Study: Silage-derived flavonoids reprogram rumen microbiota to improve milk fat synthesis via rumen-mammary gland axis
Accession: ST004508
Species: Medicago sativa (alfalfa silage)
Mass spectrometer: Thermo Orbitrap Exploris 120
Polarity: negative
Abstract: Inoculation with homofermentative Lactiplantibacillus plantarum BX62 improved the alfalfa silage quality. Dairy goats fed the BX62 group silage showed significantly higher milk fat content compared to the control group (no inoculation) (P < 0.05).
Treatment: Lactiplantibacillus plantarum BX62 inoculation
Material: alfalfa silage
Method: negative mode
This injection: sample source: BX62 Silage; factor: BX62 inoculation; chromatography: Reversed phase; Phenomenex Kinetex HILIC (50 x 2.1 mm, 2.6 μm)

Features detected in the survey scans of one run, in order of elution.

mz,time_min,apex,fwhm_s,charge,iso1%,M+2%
927.4935,3.90,3.3e6,4,1,57,22
497.2043,3.90,2.6e6,5,1,26,-
251.1270,3.90,2.0e6,7,-,-,-
640.3464,3.90,1.8e6,3,1,40,-
511.1593,3.90,1.4e6,4,-,-,-
207.1380,3.90,1.4e6,3,-,-,-
621.2161,3.90,1.3e6,8,-,-,-
639.7562,3.90,1.3e6,7,-,-,-
228.1595,3.91,3.7e6,4,1,22,-
283.1901,3.91,2.7e6,4,-,-,-
267.1591,3.91,2.4e6,3,-,-,-
779.4192,3.91,2.1e6,4,1,41,-
609.7456,3.91,1.2e6,5,-,-,-
854.4495,3.91,9.9e5,5,-,-,-
315.1588,3.92,3.3e6,3,1,25,-
393.1934,3.92,2.8e6,5,-,-,-
129.0915,3.92,2.8e6,3,-,-,-
543.7437,3.92,1.7e6,5,-,-,-
205.1224,3.92,1.6e6,3,-,-,-
575.2689,3.92,1.6e6,4,-,-,-
359.2783,3.92,1.5e6,4,-,-,-
419.2166,3.92,9.8e5,2,-,-,-
401.2890,3.92,3.4e6,5,1,24,-
271.1539,3.92,2.7e6,5,-,-,-
1044.5066,3.92,2.6e6,4,-,-,-
395.2090,3.92,1.9e6,5,-,-,-
377.2446,3.92,1.6e6,4,-,-,-
1087.4911,3.92,1.6e6,5,1,85,-
520.2403,3.92,1.2e6,5,2,70,-
429.2478,3.93,4.1e6,4,1,20,-
601.2878,3.93,3.1e6,6,-,-,-
785.4662,3.93,2.4e6,4,1,42,-
533.2476,3.93,2.2e6,4,2,60,-
1000.4983,3.93,2.0e6,4,2,91,-
867.4336,3.93,1.5e6,5,-,-,-
271.0599,3.93,1.4e6,3,-,-,-
343.2837,3.93,1.2e6,3,-,-,-
1021.9719,3.93,1.1e6,3,-,-,-
589.2915,3.93,1.1e6,2,2,60,-
635.4137,3.93,1.0e6,7,-,-,-
854.9483,3.93,9.9e5,6,-,-,-
496.2110,3.93,9.6e5,4,-,-,-
573.2531,3.93,7.9e6,6,2,58,-
379.2602,3.93,6.4e6,4,1,24,31
341.2315,3.93,3.0e6,6,1,21,-
343.1660,3.93,2.7e6,6,1,30,34
543.2419,3.93,2.4e6,5,1,33,-
209.0938,3.93,2.3e6,6,-,-,-
999.4775,3.93,2.0e6,4,2,111,-
255.0652,3.93,1.8e6,3,-,-,-
994.4818,3.93,1.5e6,4,1,69,-
406.2789,3.93,1.5e6,4,-,-,-
341.1508,3.93,1.4e6,3,-,-,-
389.2064,3.93,1.3e6,4,-,-,-
320.1521,3.93,1.2e6,4,-,-,-
633.3984,3.93,9.8e5,6,-,-,-
313.0338,3.93,9.7e5,7,-,-,-
235.1328,3.93,9.6e5,7,-,-,-
399.2370,3.94,8.0e6,5,1,24,-
956.9788,3.94,4.9e6,3,1,32,-
639.2545,3.94,2.2e6,7,1,24,-
609.2441,3.94,2.0e6,4,-,-,-
411.2188,3.94,1.2e6,5,2,53,-
287.1850,3.94,1.1e6,4,-,-,-
609.1228,3.94,1.1e6,4,-,-,-
934.4644,3.94,1.0e6,4,2,95,-
678.8867,3.94,1.0e6,1,-,-,-
955.9565,3.95,3.2e6,4,-,-,-
295.1539,3.95,2.5e6,3,-,-,-
802.4220,3.95,1.5e6,3,2,73,-
644.3027,3.95,1.2e6,3,2,77,-
429.1571,3.95,9.8e5,3,-,-,-
392.2272,3.95,7.1e6,4,1,21,-
365.2083,3.95,6.7e6,6,1,22,32
426.2841,3.95,3.2e6,4,1,21,-
1026.4850,3.95,2.9e6,3,2,104,-
993.4777,3.95,2.4e6,4,-,-,-
283.0598,3.95,2.4e6,3,-,-,-
495.2104,3.95,2.2e6,4,2,56,-
925.4775,3.95,2.0e6,4,-,-,-
367.2242,3.95,1.4e6,4,-,-,-
933.4381,3.95,1.2e6,3,2,110,-
388.1959,3.95,1.1e6,7,-,-,-
1022.4962,3.95,1.0e6,3,-,-,-
350.2450,3.96,5.6e6,5,1,19,31
463.2237,3.96,5.3e6,4,2,49,-
357.2629,3.96,3.4e6,5,1,21,-
1097.5129,3.96,2.3e6,3,1,52,-
926.9530,3.96,1.5e6,5,-,-,-
697.4496,3.96,1.3e6,4,-,-,-
419.2424,3.96,1.2e6,3,-,-,-
705.8915,3.96,1.2e6,3,2,86,-
394.2436,3.96,1.1e6,4,-,-,-
997.4807,3.96,1.1e6,4,2,79,-
314.2685,3.96,1.0e6,6,-,-,-
1021.4707,3.96,9.7e5,3,-,-,-
911.4238,3.97,6.1e6,4,1,51,17
897.4460,3.97,4.3e6,6,1,53,-
253.0493,3.97,3.6e6,3,-,-,-
485.2371,3.97,3.2e6,6,2,54,-
